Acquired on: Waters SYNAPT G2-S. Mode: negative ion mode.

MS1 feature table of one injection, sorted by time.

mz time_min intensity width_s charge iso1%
146.994 4.46 1.8e2 20 - -
425.247 4.46 1.7e2 40 - -
1031.490 4.51 3.5e2 113 - -
942.564 4.51 2.7e2 305 - -
179.044 4.51 2.1e2 18 - -
477.303 4.56 3.1e2 127 - -
160.984 4.56 2.8e2 168 - -
207.048 4.56 2.0e2 46 - -
378.908 4.56 1.9e2 81 - -
293.139 4.61 3.0e2 178 - -
333.202 4.61 3.0e2 35 - -
349.234 4.61 2.8e2 79 - -
243.199 4.61 2.6e2 93 - -
152.044 4.61 2.6e2 124 - -
255.126 4.61 2.0e2 15 - -
277.181 4.61 2.0e2 119 - -
338.117 4.61 1.9e2 35 - -
200.970 4.61 1.9e2 29 - -
215.134 4.61 1.8e2 72 - -
260.110 4.61 1.8e2 73 - -
281.104 4.61 1.8e2 34 - -
155.081 4.61 1.8e2 29 - -
241.109 4.61 1.7e2 26 - -
295.131 4.61 1.6e2 21 - -
237.115 4.66 3.5e2 24 - -
600.341 4.66 3.5e2 55 - -
209.110 4.66 3.4e2 21 - -
300.259 4.66 3.3e2 46 - -
383.306 4.66 3.2e2 102 - -
215.171 4.66 3.2e2 64 - -
395.233 4.66 3.2e2 127 - -
285.242 4.66 3.2e2 55 - -
269.176 4.66 3.2e2 12 - -
429.138 4.66 3.0e2 142 - -
313.101 4.66 3.0e2 32 - -
492.325 4.66 3.0e2 96 - -
257.044 4.66 3.0e2 133 - -
153.982 4.66 2.8e2 197 - -
295.153 4.66 2.8e2 145 - -
199.104 4.66 2.8e2 84 - -
293.211 4.66 2.7e2 29 - -
257.213 4.66 2.7e2 46 - -
168.038 4.66 2.7e2 312 - -
201.118 4.66 2.7e2 104 - -
207.109 4.66 2.7e2 70 - -
384.925 4.66 2.6e2 102 - -
307.260 4.66 2.6e2 15 - -
313.199 4.66 2.6e2 162 - -
171.111 4.66 2.6e2 29 - -
239.095 4.66 2.6e2 113 - -
355.278 4.66 2.6e2 18 - -
102.968 4.66 2.6e2 151 - -
299.184 4.66 2.6e2 131 - -
237.152 4.66 2.5e2 35 - -
308.148 4.66 2.5e2 69 - -
337.231 4.66 2.5e2 61 - -
726.336 4.66 2.4e2 35 - -
229.148 4.66 2.4e2 52 - -
263.166 4.66 2.4e2 119 - -
367.205 4.66 2.4e2 151 - -
405.254 4.66 2.4e2 26 - -
377.148 4.66 2.3e2 32 - -
238.934 4.66 2.3e2 122 - -
186.121 4.66 2.3e2 35 - -
181.018 4.66 2.3e2 47 - -
309.204 4.66 2.3e2 111 - -
159.075 4.66 2.2e2 23 - -
441.285 4.66 2.2e2 116 - -
195.031 4.66 2.2e2 32 - -
251.132 4.66 2.2e2 41 - -
305.173 4.66 2.1e2 15 - -
200.865 4.66 2.1e2 47 - -
471.312 4.66 2.1e2 41 - -
222.045 4.66 2.0e2 29 - -
306.915 4.66 2.0e2 96 - -
253.183 4.66 2.0e2 15 - -
355.241 4.66 1.9e2 15 - -
411.228 4.66 1.8e2 18 - -
227.169 4.66 1.7e2 49 - -
433.177 4.66 1.7e2 35 - -
269.138 4.72 3.2e2 87 - -
367.276 4.72 2.8e2 93 - -
243.162 4.72 2.4e2 46 - -
395.304 4.72 2.3e2 136 - -
237.080 4.72 2.1e2 73 - -
379.204 4.72 2.0e2 35 - -
299.093 4.72 1.5e2 38 - -
239.070 4.77 3.3e2 162 - -
209.088 4.77 2.4e2 122 - -
297.167 4.77 2.3e2 29 - -
341.263 4.77 2.2e2 41 - -
432.180 4.77 1.7e2 26 - -
533.356 4.82 2.9e2 194 - -
383.141 4.82 1.8e2 17 - -
180.084 4.82 1.6e2 29 - -
338.201 4.90 2.2e2 52 - -
286.145 4.90 2.2e2 29 - -
455.123 4.90 1.9e2 34 - -
145.000 4.90 1.8e2 29 - -
267.124 4.90 1.7e2 43 - -
1017.566 4.95 2.5e2 64 - -
223.138 4.95 2.5e2 78 - -
409.173 4.95 2.2e2 46 - -
261.040 4.95 1.6e2 64 - -
738.437 4.95 1.5e2 17 - -
377.149 5.00 3.1e2 21 - -
379.167 5.00 2.5e2 226 - -
290.140 5.00 2.3e2 177 - -
193.095 5.00 2.1e2 76 - -
327.213 5.00 1.7e2 21 - -
469.137 5.00 1.6e2 26 - -
308.155 5.00 1.5e2 38 - -
197.161 5.00 1.5e2 26 - -
270.208 5.05 3.3e2 203 - -
336.224 5.05 2.8e2 61 - -
806.353 5.05 2.6e2 21 - -
171.074 5.05 2.1e2 18 - -
212.984 5.05 2.1e2 154 - -
544.282 5.05 2.1e2 44 - -
210.046 5.05 2.0e2 168 - -
686.384 5.05 1.8e2 15 - -
1032.489 5.05 1.6e2 63 - -
627.414 5.05 1.3e2 21 - -
245.087 5.10 2.5e2 315 - -
131.002 5.10 2.2e2 23 - -
337.178 5.15 2.6e2 55 - -
367.217 5.15 2.6e2 23 - -
181.016 5.15 2.3e2 43 - -
441.283 5.15 2.1e2 67 - -
301.162 5.15 2.0e2 52 - -
485.257 5.15 1.7e2 21 - -
383.132 5.15 1.6e2 49 - -
237.152 5.15 1.2e2 15 - -
716.424 5.20 3.5e2 289 - -
441.183 5.20 2.8e2 78 - -
145.002 5.20 2.1e2 35 - -
365.226 5.20 2.0e2 136 - -
485.195 5.20 1.4e2 29 - -
196.908 5.20 1.4e2 32 - -
263.130 5.25 3.1e2 35 - -
238.075 5.25 2.4e2 90 - -
666.014 5.25 2.2e2 171 - -
534.358 5.25 2.2e2 26 - -
514.295 5.25 1.9e2 81 - -
371.161 5.25 1.8e2 32 - -
187.945 5.30 3.0e2 23 - -
250.147 5.30 2.9e2 67 - -
322.208 5.30 2.6e2 165 - -
367.206 5.30 2.4e2 90 - -
243.181 5.30 2.2e2 23 - -
331.115 5.30 2.2e2 69 - -
413.179 5.30 2.1e2 107 - -
217.115 5.30 2.0e2 104 - -
378.144 5.30 1.9e2 26 - -
173.126 5.30 1.8e2 32 - -
570.311 5.30 1.2e2 29 - -
499.337 5.38 2.3e2 84 - -
84.950 5.38 2.2e2 157 - -
208.992 5.38 2.2e2 29 - -
212.916 5.38 1.7e2 55 - -
612.355 5.38 1.7e2 67 - -
182.016 5.38 1.6e2 29 - -
411.169 5.38 1.6e2 43 - -
253.083 5.38 1.6e2 17 - -
557.300 5.38 1.5e2 40 - -
180.997 5.43 3.5e2 157 - -
146.994 5.43 2.6e2 189 - -
298.127 5.43 2.2e2 38 - -
200.969 5.43 2.2e2 154 - -
381.147 5.43 2.2e2 14 - -
420.235 5.43 1.9e2 38 - -
134.057 5.43 1.8e2 29 - -
951.599 5.43 1.8e2 75 - -
309.203 5.43 1.6e2 32 - -
281.139 5.43 1.5e2 23 - -
222.047 5.43 1.4e2 26 - -
267.196 5.48 2.3e2 58 - -
817.448 5.48 2.0e2 55 - -
738.427 5.48 2.0e2 99 - -
527.285 5.48 1.9e2 110 - -
433.170 5.48 1.8e2 35 - -
387.275 5.48 1.7e2 58 - -
367.147 5.48 1.7e2 35 - -
380.152 5.48 1.7e2 29 - -
337.156 5.48 1.7e2 29 - -
395.158 5.48 1.5e2 32 - -
425.347 5.53 3.2e2 125 - -
221.158 5.53 3.1e2 96 - -
792.431 5.53 3.0e2 98 - -
69.007 5.53 2.3e2 64 - -
327.118 5.53 2.0e2 23 - -
231.103 5.53 1.9e2 87 - -
569.303 5.53 1.5e2 18 - -
260.109 5.58 2.8e2 73 - -
410.148 5.58 2.6e2 152 - -
1017.570 5.58 2.3e2 104 - -
395.239 5.58 2.1e2 29 - -
440.168 5.58 1.8e2 32 - -
181.020 5.58 1.7e2 29 - -
287.185 5.58 1.7e2 20 - -
